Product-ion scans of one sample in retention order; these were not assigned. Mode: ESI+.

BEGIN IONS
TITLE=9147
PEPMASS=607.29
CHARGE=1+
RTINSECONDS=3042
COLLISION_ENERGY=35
461.24 1
473.23 2
515.16 1
547.30 100
548.30 16
575.27 6
579.30 2
END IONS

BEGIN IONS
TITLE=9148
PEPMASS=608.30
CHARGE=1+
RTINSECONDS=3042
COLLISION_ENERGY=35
461.32 1
473.26 2
515.24 2
547.34 100
548.26 39
549.24 3
575.22 6
576.36 2
579.26 3
580.31 1
END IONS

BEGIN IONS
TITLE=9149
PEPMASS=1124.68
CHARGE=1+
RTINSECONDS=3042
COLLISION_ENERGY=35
768.47 1
863.44 3
864.52 4
898.37 2
899.56 2
948.74 2
949.64 3
967.63 2
994.52 8
995.52 8
1037.70 5
1038.63 6
1061.60 1
1062.63 2
1065.62 83
1066.56 100
1067.61 5
1095.54 3
1096.55 3
1105.59 21
1106.56 27
1107.58 1
END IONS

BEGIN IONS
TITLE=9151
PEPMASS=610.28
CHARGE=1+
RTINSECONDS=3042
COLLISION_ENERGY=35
174.22 1
195.10 6
236.17 3
365.22 5
366.28 2
368.17 4
369.18 1
397.21 37
398.21 9
436.26 4
437.23 1
448.19 36
449.27 10
463.24 1
475.29 2
517.42 1
547.22 5
549.15 100
550.36 15
577.21 16
578.24 4
581.30 2
591.17 1
592.33 2
END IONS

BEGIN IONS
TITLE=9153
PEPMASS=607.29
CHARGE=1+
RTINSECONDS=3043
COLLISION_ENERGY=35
461.41 1
473.29 2
515.24 2
547.27 100
548.27 16
575.24 6
578.24 1
579.34 2
END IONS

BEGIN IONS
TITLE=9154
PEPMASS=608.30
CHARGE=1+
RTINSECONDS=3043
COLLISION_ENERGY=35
473.24 2
474.34 1
515.26 2
547.28 100
548.25 43
549.24 3
575.25 5
576.28 3
578.30 1
579.35 3
END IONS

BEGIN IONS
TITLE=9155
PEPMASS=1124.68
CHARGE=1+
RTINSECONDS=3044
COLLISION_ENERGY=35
819.48 1
856.46 1
863.53 4
864.50 3
881.45 1
898.50 3
899.51 2
948.60 2
949.64 2
994.57 10
995.58 8
1037.57 5
1038.60 6
1061.59 2
1062.58 2
1065.55 100
1066.57 93
1067.62 5
1095.56 4
1096.65 3
1105.64 24
1106.61 24
END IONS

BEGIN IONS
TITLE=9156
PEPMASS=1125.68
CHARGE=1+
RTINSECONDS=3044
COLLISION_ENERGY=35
863.47 1
864.51 4
865.48 4
882.56 1
883.52 1
898.75 1
899.51 2
900.57 2
949.64 2
950.64 2
968.64 1
994.58 1
995.58 10
996.62 8
1022.68 1
1038.68 6
1039.65 6
1062.64 2
1063.67 2
1065.99 15
1066.66 98
1067.57 100
1068.58 3
1079.65 1
1096.60 3
1097.62 3
1106.58 26
1107.60 29
END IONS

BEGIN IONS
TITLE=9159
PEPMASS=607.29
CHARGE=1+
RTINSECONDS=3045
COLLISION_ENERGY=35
473.34 2
515.22 1
547.31 100
548.27 21
575.21 6
576.23 1
578.12 1
579.31 3
END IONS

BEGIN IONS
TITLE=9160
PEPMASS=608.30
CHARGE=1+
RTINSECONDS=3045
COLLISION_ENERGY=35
461.31 1
473.33 2
515.27 1
547.30 100
548.27 39
549.31 2
575.28 6
576.28 2
578.31 1
579.28 3
580.37 1
END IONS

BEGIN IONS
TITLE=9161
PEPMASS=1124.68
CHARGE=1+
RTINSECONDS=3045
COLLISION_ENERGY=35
863.46 3
864.55 3
898.64 2
948.53 1
949.52 2
994.53 6
995.50 8
1037.75 5
1038.67 6
1062.68 2
1065.61 75
1066.56 100
1067.64 6
1095.60 2
1096.64 3
1105.54 15
1106.58 25
1107.59 2
END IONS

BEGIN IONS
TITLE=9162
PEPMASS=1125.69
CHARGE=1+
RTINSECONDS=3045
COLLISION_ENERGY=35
864.44 3
865.45 2
883.42 1
899.44 2
900.65 1
949.29 1
950.56 2
967.66 1
994.60 2
995.58 7
996.58 7
1038.53 4
1039.58 5
1062.59 1
1063.64 2
1065.82 6
1066.62 69
1067.58 100
1068.58 5
1096.67 3
1097.74 3
1106.63 15
1107.60 25
END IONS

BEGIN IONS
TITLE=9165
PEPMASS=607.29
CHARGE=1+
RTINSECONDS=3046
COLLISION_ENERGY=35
461.36 1
473.27 2
515.26 1
547.28 100
548.35 16
575.23 6
579.24 2
END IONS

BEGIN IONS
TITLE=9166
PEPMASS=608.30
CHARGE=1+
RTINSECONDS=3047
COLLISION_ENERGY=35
461.34 1
473.31 2
515.25 1
547.28 100
548.29 39
549.31 2
575.28 6
576.31 2
579.27 3
END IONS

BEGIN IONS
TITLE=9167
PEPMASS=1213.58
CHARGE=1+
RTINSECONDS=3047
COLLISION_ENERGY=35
665.54 95
755.78 100
1011.51 65
END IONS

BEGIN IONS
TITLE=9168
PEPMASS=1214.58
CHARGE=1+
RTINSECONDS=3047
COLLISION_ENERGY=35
565.44 100
END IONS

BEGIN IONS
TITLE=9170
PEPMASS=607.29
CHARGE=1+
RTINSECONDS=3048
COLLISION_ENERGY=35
461.30 1
473.25 2
515.22 1
547.26 100
548.24 17
575.25 5
576.36 1
579.27 2
END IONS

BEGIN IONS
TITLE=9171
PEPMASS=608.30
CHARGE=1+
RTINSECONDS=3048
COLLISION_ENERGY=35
461.31 1
473.28 2
515.24 2
547.32 100
548.28 39
549.39 2
575.27 6
576.22 2
579.28 3
END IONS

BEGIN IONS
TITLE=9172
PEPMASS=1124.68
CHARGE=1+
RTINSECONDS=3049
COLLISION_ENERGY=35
767.44 1
785.42 1
863.48 3
864.58 3
882.47 1
898.47 2
899.63 3
948.54 2
949.58 3
966.51 1
967.54 1
994.57 7
995.59 9
1037.64 3
1038.67 6
1061.81 1
1062.66 2
1065.54 66
1066.55 100
1067.48 5
1095.59 3
1096.63 3
1105.61 16
1106.60 26
1107.60 2
END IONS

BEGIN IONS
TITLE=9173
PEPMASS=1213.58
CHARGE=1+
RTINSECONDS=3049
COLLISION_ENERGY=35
783.82 42
806.53 100
1168.54 60
END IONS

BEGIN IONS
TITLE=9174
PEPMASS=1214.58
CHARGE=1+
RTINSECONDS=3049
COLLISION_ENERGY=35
571.13 86
841.12 40
907.15 100
END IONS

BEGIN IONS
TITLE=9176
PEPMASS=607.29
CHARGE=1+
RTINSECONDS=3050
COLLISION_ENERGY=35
461.35 1
473.26 2
515.25 1
547.30 100
548.24 18
575.22 6
579.23 2
END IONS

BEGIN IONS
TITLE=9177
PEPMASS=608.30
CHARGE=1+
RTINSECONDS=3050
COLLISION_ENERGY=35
461.28 1
473.30 2
515.23 1
547.35 100
548.30 38
549.28 2
575.27 6
576.26 2
579.33 3
580.40 1
END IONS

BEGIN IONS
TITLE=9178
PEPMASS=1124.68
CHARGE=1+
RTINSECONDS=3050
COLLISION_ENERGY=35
768.42 1
863.44 5
864.58 2
881.43 1
898.56 3
899.54 1
948.58 2
949.64 1
966.51 1
994.60 8
995.59 7
1037.59 5
1038.61 6
1061.70 2
1062.78 2
1065.59 100
1066.57 78
1067.68 3
1095.56 3
1096.60 2
1105.62 23
1106.60 22
END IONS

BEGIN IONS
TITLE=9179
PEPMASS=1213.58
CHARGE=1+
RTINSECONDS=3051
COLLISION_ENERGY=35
968.60 100
END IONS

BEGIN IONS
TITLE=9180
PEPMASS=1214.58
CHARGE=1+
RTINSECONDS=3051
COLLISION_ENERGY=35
879.47 70
1003.67 100
1196.68 100
END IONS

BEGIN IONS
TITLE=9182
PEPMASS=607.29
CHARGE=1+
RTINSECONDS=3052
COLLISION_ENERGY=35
461.22 1
473.28 2
515.27 2
547.30 100
548.26 18
575.25 6
576.35 1
579.37 2
END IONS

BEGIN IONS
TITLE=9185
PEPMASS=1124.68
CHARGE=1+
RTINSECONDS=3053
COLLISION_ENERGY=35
863.52 5
864.50 3
881.56 1
882.51 1
898.58 2
899.57 2
948.55 2
949.65 3
994.56 8
995.53 9
1037.61 5
1038.56 7
1061.59 1
1062.71 2
1065.59 97
1066.58 100
1067.65 5
1095.60 3
1096.68 3
1105.59 22
1106.60 26
1107.58 2
END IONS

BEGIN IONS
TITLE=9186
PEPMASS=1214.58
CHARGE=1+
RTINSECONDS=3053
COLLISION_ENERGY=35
607.10 58
758.51 81
778.37 41
1071.90 100
1107.85 90
END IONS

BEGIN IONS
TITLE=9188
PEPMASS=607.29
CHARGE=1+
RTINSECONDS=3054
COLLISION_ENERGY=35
473.31 2
515.32 1
547.31 100
548.29 19
575.28 6
576.36 1
579.24 2
END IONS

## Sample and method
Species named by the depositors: Spinacia oleracea
Mass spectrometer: LTQ-FT (Thermo Fisher Scientific)
Sample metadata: treatment: UV cut film; tissue: leaf; organism: Spinacia oleracea; cultivar: Kanaji
Repository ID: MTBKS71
